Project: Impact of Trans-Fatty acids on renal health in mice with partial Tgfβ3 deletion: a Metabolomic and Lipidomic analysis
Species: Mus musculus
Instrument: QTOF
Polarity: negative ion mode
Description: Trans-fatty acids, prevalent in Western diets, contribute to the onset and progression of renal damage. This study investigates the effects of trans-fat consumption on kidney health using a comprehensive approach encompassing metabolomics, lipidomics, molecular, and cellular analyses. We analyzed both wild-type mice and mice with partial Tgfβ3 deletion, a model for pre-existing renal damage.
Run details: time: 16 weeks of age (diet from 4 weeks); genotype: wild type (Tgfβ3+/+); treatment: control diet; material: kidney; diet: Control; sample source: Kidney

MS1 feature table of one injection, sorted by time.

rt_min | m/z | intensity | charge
26.66 | 650.863 | 1.0e3 | -
26.66 | 117.936 | 1.0e3 | -
26.66 | 526.850 | 9.3e2 | -
26.67 | 92.903 | 1.4e3 | -
26.69 | 524.848 | 1.4e3 | -
26.71 | 592.834 | 1.1e3 | -
26.71 | 489.829 | 8.8e2 | -
26.72 | 143.938 | 1.6e3 | -
26.72 | 336.859 | 1.5e3 | -
26.72 | 219.966 | 1.4e3 | -
26.74 | 191.931 | 1.5e3 | -
26.74 | 336.876 | 1.3e3 | -
26.74 | 474.838 | 1.1e3 | -
26.74 | 376.927 | 1.0e3 | -
26.74 | 113.942 | 9.6e2 | -
26.76 | 831.950 | 1.4e3 | -
26.76 | 148.952 | 1.1e3 | -
26.76 | 248.886 | 9.3e2 | -
26.76 | 310.860 | 8.8e2 | -
26.77 | 123.878 | 1.5e3 | -
26.77 | 165.979 | 9.1e2 | -
26.79 | 731.956 | 2.0e3 | -
26.79 | 124.932 | 9.2e2 | -
26.81 | 303.916 | 9.5e2 | -
26.81 | 327.185 | 8.9e2 | -
26.84 | 191.001 | 9.5e2 | -
26.84 | 172.909 | 9.5e2 | -
26.86 | 226.966 | 3.0e3 | -
26.86 | 202.940 | 2.8e3 | -
26.86 | 158.000 | 1.1e3 | -
26.86 | 147.893 | 9.8e2 | -
26.87 | 128.997 | 1.2e3 | -
26.89 | 188.944 | 1.5e3 | -
26.89 | 147.011 | 1.3e3 | -
26.89 | 272.866 | 1.0e3 | -
26.91 | 303.913 | 1.3e3 | -
26.91 | 236.928 | 1.1e3 | -
26.91 | 181.992 | 1.1e3 | -
26.91 | 526.849 | 9.4e2 | -
26.92 | 148.955 | 1.4e3 | -
26.92 | 264.999 | 8.9e2 | -
26.94 | 191.931 | 1.4e3 | -
26.94 | 305.915 | 1.1e3 | -
26.94 | 308.907 | 1.0e3 | -
26.96 | 95.953 | 1.2e3 | -
26.96 | 246.936 | 1.1e3 | -
26.97 | 336.869 | 1.3e3 | -
26.99 | 321.898 | 8.9e2 | -
27.02 | 850.952 | 1.5e3 | -
27.02 | 221.025 | 1.1e3 | -
27.02 | 291.884 | 9.3e2 | -
27.04 | 538.961 | 1.1e3 | -
27.04 | 248.937 | 9.8e2 | -
27.06 | 136.894 | 1.1e3 | -
27.06 | 371.901 | 9.6e2 | -
27.07 | 139.006 | 1.2e3 | -
27.07 | 185.925 | 1.2e3 | -
27.07 | 644.849 | 1.0e3 | -
27.09 | 233.945 | 1.1e3 | -
27.09 | 598.851 | 1.1e3 | -
27.11 | 754.076 | 9.2e2 | -
27.12 | 262.911 | 1.2e3 | -
27.12 | 148.954 | 1.1e3 | -
27.12 | 305.861 | 1.1e3 | -
27.17 | 188.934 | 1.5e3 | -
27.17 | 268.982 | 9.5e2 | -
27.19 | 96.939 | 1.3e3 | -
27.19 | 216.868 | 1.1e3 | -
27.19 | 213.015 | 1.0e3 | -
27.19 | 522.966 | 9.6e2 | -
27.21 | 178.952 | 1.6e3 | -
27.21 | 482.815 | 1.0e3 | -
27.22 | 398.885 | 1.2e3 | -
27.24 | 219.966 | 1.3e3 | -
27.24 | 308.906 | 9.6e2 | -
27.24 | 236.949 | 9.0e2 | -
27.26 | 295.990 | 9.7e2 | -
27.27 | 264.999 | 1.1e3 | -
27.29 | 160.976 | 2.1e3 | -
27.31 | 439.889 | 1.3e3 | -
27.31 | 507.875 | 1.1e3 | -
27.31 | 762.948 | 9.2e2 | -
27.32 | 172.868 | 1.4e3 | -
27.32 | 416.847 | 1.1e3 | -
27.32 | 274.864 | 9.5e2 | -
27.34 | 336.868 | 1.2e3 | -
27.34 | 305.866 | 1.0e3 | -
27.34 | 351.907 | 8.9e2 | -
27.36 | 164.836 | 9.1e2 | -
27.37 | 148.952 | 1.1e3 | -
27.39 | 344.979 | 1.1e3 | -
27.39 | 200.987 | 1.1e3 | -
27.39 | 303.883 | 9.9e2 | -
27.42 | 151.896 | 1.0e3 | -
27.42 | 628.962 | 9.2e2 | -
27.42 | 225.915 | 9.1e2 | -
27.42 | 152.979 | 8.9e2 | -
27.44 | 166.923 | 1.3e3 | -
27.44 | 266.151 | 9.0e2 | -
27.46 | 340.203 | 1.2e3 | -
27.46 | 181.925 | 9.2e2 | -
27.47 | 336.876 | 1.2e3 | -
27.47 | 511.821 | 8.8e2 | -
27.49 | 265.971 | 1.5e3 | -
27.49 | 131.968 | 8.9e2 | -
27.51 | 439.889 | 1.2e3 | -
27.52 | 165.041 | 9.2e2 | -
27.54 | 207.921 | 1.2e3 | -
27.54 | 170.911 | 9.8e2 | -
27.56 | 134.988 | 1.4e3 | -
27.56 | 310.860 | 1.0e3 | -
27.57 | 505.804 | 9.3e2 | -
27.57 | 390.875 | 9.2e2 | -
27.59 | 275.904 | 1.7e3 | -
27.59 | 148.954 | 1.2e3 | -
27.59 | 474.839 | 1.0e3 | -
27.61 | 336.859 | 1.3e3 | -
27.61 | 217.952 | 1.3e3 | -
27.61 | 468.832 | 1.1e3 | -
27.62 | 219.931 | 9.6e2 | -
27.64 | 233.944 | 8.9e2 | -
27.66 | 191.949 | 2.6e3 | -
27.66 | 308.861 | 9.5e2 | -
27.66 | 372.974 | 9.1e2 | -
27.69 | 178.951 | 1.3e3 | -
27.69 | 576.861 | 8.9e2 | -
27.71 | 152.899 | 1.3e3 | -
27.71 | 256.934 | 1.3e3 | -
27.71 | 365.887 | 9.6e2 | -
27.74 | 524.974 | 1.1e3 | -
27.76 | 141.889 | 9.5e2 | -
27.76 | 478.974 | 8.9e2 | -
27.77 | 143.938 | 1.4e3 | -
27.77 | 336.878 | 1.1e3 | -
27.77 | 473.283 | 1.0e3 | -
27.77 | 291.883 | 9.3e2 | -
27.77 | 489.828 | 8.8e2 | -
27.79 | 188.933 | 1.5e3 | -
27.79 | 336.859 | 1.2e3 | -
27.81 | 788.942 | 2.5e3 | -
27.81 | 922.937 | 1.3e3 | -
27.81 | 233.940 | 1.1e3 | -
27.82 | 248.886 | 1.2e3 | -
27.82 | 376.927 | 9.3e2 | -
27.84 | 336.870 | 1.3e3 | -
27.86 | 246.935 | 8.9e2 | -
27.87 | 185.925 | 1.3e3 | -
27.87 | 272.866 | 1.2e3 | -
27.87 | 250.981 | 1.1e3 | -
27.87 | 152.979 | 1.0e3 | -
27.89 | 353.857 | 1.0e3 | -
27.89 | 200.987 | 9.2e2 | -
27.91 | 119.931 | 9.7e2 | -
27.91 | 162.933 | 8.9e2 | -
27.94 | 97.946 | 1.0e3 | -
27.96 | 390.875 | 1.1e3 | -
27.96 | 310.860 | 9.2e2 | -
27.97 | 392.882 | 1.0e3 | -
27.99 | 264.999 | 9.4e2 | -
28.01 | 295.987 | 1.1e3 | -
28.01 | 371.901 | 9.6e2 | -
28.01 | 556.813 | 8.9e2 | -
28.01 | 131.968 | 8.9e2 | -
28.02 | 221.024 | 1.1e3 | -
28.02 | 482.814 | 1.1e3 | -
28.02 | 878.087 | 1.0e3 | -
28.02 | 291.883 | 9.9e2 | -
28.04 | 505.803 | 9.8e2 | -
28.04 | 449.971 | 9.8e2 | -
28.06 | 530.865 | 1.2e3 | -
28.06 | 321.890 | 9.0e2 | -
28.07 | 512.968 | 1.0e3 | -
28.07 | 1030.932 | 9.1e2 | -
28.09 | 443.830 | 1.8e3 | -
28.09 | 336.869 | 1.3e3 | -
28.09 | 147.893 | 1.1e3 | -
28.09 | 340.984 | 9.6e2 | -
28.11 | 97.005 | 1.0e3 | -
28.11 | 233.942 | 1.0e3 | -
28.12 | 890.950 | 1.1e3 | -
28.12 | 533.020 | 9.7e2 | -
28.12 | 268.982 | 9.1e2 | -
28.16 | 148.952 | 1.1e3 | -
28.17 | 178.953 | 1.5e3 | -
28.17 | 236.928 | 1.1e3 | -
28.17 | 468.832 | 1.1e3 | -
28.17 | 390.874 | 8.9e2 | -
28.19 | 324.887 | 1.5e3 | -
28.19 | 308.907 | 1.2e3 | -
28.19 | 840.953 | 9.7e2 | -
28.19 | 274.864 | 9.2e2 | -
28.21 | 289.936 | 1.4e3 | -
28.21 | 478.824 | 1.1e3 | -
28.21 | 592.964 | 9.9e2 | -
28.22 | 173.909 | 1.2e3 | -
28.22 | 376.943 | 1.1e3 | -
28.22 | 201.891 | 1.0e3 | -
28.22 | 141.889 | 9.2e2 | -
28.24 | 538.960 | 1.2e3 | -
28.24 | 411.880 | 8.9e2 | -
28.26 | 143.937 | 1.5e3 | -
28.26 | 1115.988 | 1.1e3 | -
28.27 | 191.930 | 1.1e3 | -
28.27 | 790.957 | 1.0e3 | -
28.29 | 588.896 | 9.1e2 | -
28.29 | 250.145 | 8.8e2 | -
28.31 | 365.889 | 1.1e3 | -
28.31 | 213.916 | 1.1e3 | -
28.31 | 350.861 | 9.5e2 | -
28.34 | 303.884 | 9.4e2 | -
28.36 | 264.999 | 1.2e3 | -
28.37 | 188.933 | 1.5e3 | -
28.37 | 478.975 | 9.7e2 | -
28.37 | 573.790 | 9.5e2 | -
28.37 | 545.970 | 9.3e2 | -
28.39 | 155.915 | 1.1e3 | -
28.39 | 730.050 | 9.2e2 | -
28.41 | 305.861 | 9.3e2 | -
28.42 | 131.996 | 1.2e3 | -
28.42 | 321.895 | 1.1e3 | -
28.42 | 337.872 | 9.8e2 | -
28.44 | 233.947 | 1.1e3 | -
28.46 | 398.883 | 1.2e3 | -
28.46 | 256.894 | 1.1e3 | -
28.46 | 607.038 | 9.3e2 | -
28.46 | 200.987 | 9.2e2 | -
28.47 | 688.950 | 2.2e3 | -
28.47 | 306.912 | 1.5e3 | -
28.47 | 305.912 | 8.9e2 | -
28.49 | 225.915 | 1.0e3 | -
28.49 | 990.943 | 9.3e2 | -
28.51 | 488.830 | 1.6e3 | -
28.51 | 336.867 | 1.4e3 | -
28.51 | 291.886 | 1.0e3 | -
28.51 | 344.979 | 9.3e2 | -
28.52 | 350.861 | 9.3e2 | -
28.54 | 340.204 | 9.1e2 | -
28.56 | 207.920 | 1.3e3 | -
28.57 | 151.895 | 1.2e3 | -
28.57 | 179.903 | 9.2e2 | -
28.61 | 188.943 | 1.6e3 | -
28.61 | 246.936 | 9.3e2 | -
28.62 | 97.946 | 1.1e3 | -
28.62 | 421.841 | 1.1e3 | -
28.62 | 644.849 | 8.9e2 | -
28.64 | 473.283 | 9.5e2 | -
28.66 | 236.927 | 1.2e3 | -
28.66 | 143.941 | 9.4e2 | -
28.66 | 248.887 | 9.4e2 | -
28.66 | 422.971 | 9.2e2 | -
28.69 | 806.984 | 1.1e3 | -
28.71 | 592.835 | 1.1e3 | -
28.71 | 337.863 | 8.9e2 | -
28.72 | 336.870 | 1.3e3 | -
28.72 | 539.896 | 1.0e3 | -
28.72 | 248.884 | 9.8e2 | -
28.72 | 1022.931 | 8.9e2 | -
28.74 | 180.901 | 3.1e3 | -
28.74 | 188.948 | 1.6e3 | -
28.74 | 219.951 | 1.2e3 | -
28.74 | 1065.992 | 1.1e3 | -
28.74 | 371.901 | 1.0e3 | -
28.76 | 201.894 | 1.1e3 | -
28.76 | 666.838 | 1.0e3 | -
28.76 | 155.916 | 8.9e2 | -
28.77 | 170.911 | 1.3e3 | -
28.77 | 141.889 | 1.0e3 | -
28.79 | 233.945 | 9.8e2 | -
28.79 | 505.803 | 9.3e2 | -
28.79 | 233.929 | 9.1e2 | -
28.79 | 522.966 | 8.8e2 | -
28.81 | 172.868 | 1.8e3 | -
28.81 | 305.862 | 1.2e3 | -
28.81 | 439.889 | 1.0e3 | -
28.81 | 88.934 | 9.5e2 | -
28.82 | 181.992 | 1.0e3 | -
28.84 | 365.889 | 1.3e3 | -
28.84 | 291.883 | 9.0e2 | -
28.86 | 211.918 | 1.9e3 | -
28.86 | 472.836 | 1.1e3 | -
28.86 | 351.907 | 9.9e2 | -
28.86 | 660.820 | 9.5e2 | -
28.87 | 162.933 | 9.2e2 | -
28.91 | 148.953 | 1.4e3 | -
28.91 | 152.900 | 1.3e3 | -
28.91 | 295.989 | 9.4e2 | -
28.92 | 178.993 | 1.3e3 | -
28.92 | 128.997 | 1.1e3 | -
28.92 | 474.840 | 1.1e3 | -
28.92 | 458.863 | 1.1e3 | -
28.92 | 390.875 | 8.8e2 | -
28.92 | 131.969 | 8.8e2 | -
28.94 | 278.911 | 1.1e3 | -
28.94 | 303.883 | 1.0e3 | -
28.94 | 124.935 | 8.9e2 | -
28.94 | 478.975 | 8.8e2 | -
28.96 | 181.926 | 8.8e2 | -
28.96 | 269.131 | 8.8e2 | -
28.97 | 191.931 | 1.5e3 | -
28.97 | 178.953 | 1.4e3 | -
28.97 | 260.913 | 9.9e2 | -
28.97 | 276.899 | 9.1e2 | -
28.99 | 185.925 | 1.3e3 | -
28.99 | 188.933 | 1.3e3 | -
29.01 | 310.931 | 3.2e3 | -
29.01 | 489.827 | 9.2e2 | -
29.01 | 598.850 | 8.8e2 | -
29.02 | 152.978 | 1.2e3 | -
29.02 | 666.834 | 9.1e2 | -
29.06 | 188.941 | 1.4e3 | -
29.06 | 607.039 | 8.8e2 | -
29.07 | 512.967 | 9.1e2 | -
29.09 | 175.962 | 2.3e3 | -
29.09 | 250.145 | 9.8e2 | -
29.11 | 340.204 | 1.1e3 | -
29.11 | 473.284 | 1.0e3 | -
29.11 | 191.001 | 1.0e3 | -
29.11 | 339.875 | 9.0e2 | -
29.14 | 321.896 | 9.8e2 | -
29.14 | 290.934 | 9.7e2 | -
29.16 | 88.934 | 1.0e3 | -
29.17 | 151.895 | 1.0e3 | -
29.17 | 814.098 | 9.3e2 | -
29.17 | 392.880 | 8.9e2 | -
29.19 | 170.911 | 1.0e3 | -
29.19 | 342.851 | 1.0e3 | -
29.19 | 272.866 | 9.1e2 | -
29.21 | 258.982 | 1.4e3 | -
29.21 | 524.978 | 1.0e3 | -
29.21 | 248.883 | 9.2e2 | -
29.24 | 390.875 | 1.1e3 | -
29.24 | 264.999 | 9.1e2 | -
29.26 | 888.936 | 2.2e3 | -
29.26 | 681.057 | 9.9e2 | -
29.27 | 336.870 | 1.3e3 | -
29.27 | 136.894 | 1.0e3 | -
29.27 | 303.882 | 1.0e3 | -
29.27 | 201.894 | 1.0e3 | -
29.29 | 678.961 | 9.4e2 | -
29.31 | 416.848 | 1.0e3 | -
29.31 | 308.860 | 9.7e2 | -
29.31 | 255.939 | 9.4e2 | -
29.32 | 588.957 | 1.7e3 | -
29.32 | 148.954 | 1.1e3 | -
29.32 | 305.864 | 1.0e3 | -
29.32 | 458.864 | 9.0e2 | -
29.34 | 398.885 | 1.2e3 | -
29.34 | 152.900 | 1.1e3 | -
29.34 | 196.920 | 1.1e3 | -
29.36 | 310.860 | 8.8e2 | -
29.37 | 476.831 | 9.0e2 | -
29.39 | 806.065 | 8.9e2 | -
29.39 | 530.867 | 8.8e2 | -
29.41 | 233.930 | 1.0e3 | -
29.41 | 164.837 | 1.0e3 | -
29.41 | 248.885 | 9.7e2 | -
29.42 | 162.933 | 9.9e2 | -
29.42 | 88.933 | 8.8e2 | -
29.44 | 188.947 | 1.4e3 | -
29.44 | 179.904 | 1.0e3 | -
29.44 | 321.899 | 9.3e2 | -
29.46 | 372.900 | 1.3e3 | -
29.46 | 215.867 | 1.0e3 | -
29.46 | 712.951 | 9.1e2 | -
29.47 | 336.868 | 1.3e3 | -
29.47 | 188.944 | 1.3e3 | -
29.47 | 217.952 | 1.1e3 | -
29.47 | 117.936 | 1.0e3 | -
29.47 | 350.861 | 9.1e2 | -
29.51 | 938.933 | 1.9e3 | -
29.52 | 98.939 | 1.4e3 | -
29.52 | 295.990 | 1.1e3 | -
29.52 | 232.892 | 9.4e2 | -
29.52 | 523.987 | 8.8e2 | -
29.52 | 329.958 | 8.8e2 | -
29.54 | 291.883 | 1.0e3 | -
29.54 | 448.975 | 8.8e2 | -
29.56 | 339.874 | 9.9e2 | -
29.57 | 181.926 | 9.0e2 | -
29.59 | 254.936 | 2.6e3 | -
29.59 | 276.897 | 9.9e2 | -
29.59 | 367.903 | 9.0e2 | -
29.61 | 266.151 | 1.0e3 | -
29.61 | 539.896 | 1.0e3 | -
29.61 | 274.864 | 8.8e2 | -
29.62 | 207.920 | 1.2e3 | -
29.62 | 670.029 | 1.1e3 | -
29.62 | 131.968 | 9.0e2 | -
29.66 | 330.898 | 1.2e3 | -
29.66 | 524.977 | 9.1e2 | -
29.66 | 528.972 | 9.0e2 | -
29.67 | 290.933 | 1.1e3 | -
29.67 | 572.962 | 1.1e3 | -
29.69 | 191.931 | 1.4e3 | -
29.69 | 278.911 | 1.2e3 | -
29.69 | 607.038 | 1.1e3 | -
29.69 | 305.861 | 1.1e3 | -
29.69 | 458.863 | 1.0e3 | -
29.69 | 505.803 | 1.0e3 | -
29.69 | 97.946 | 9.9e2 | -
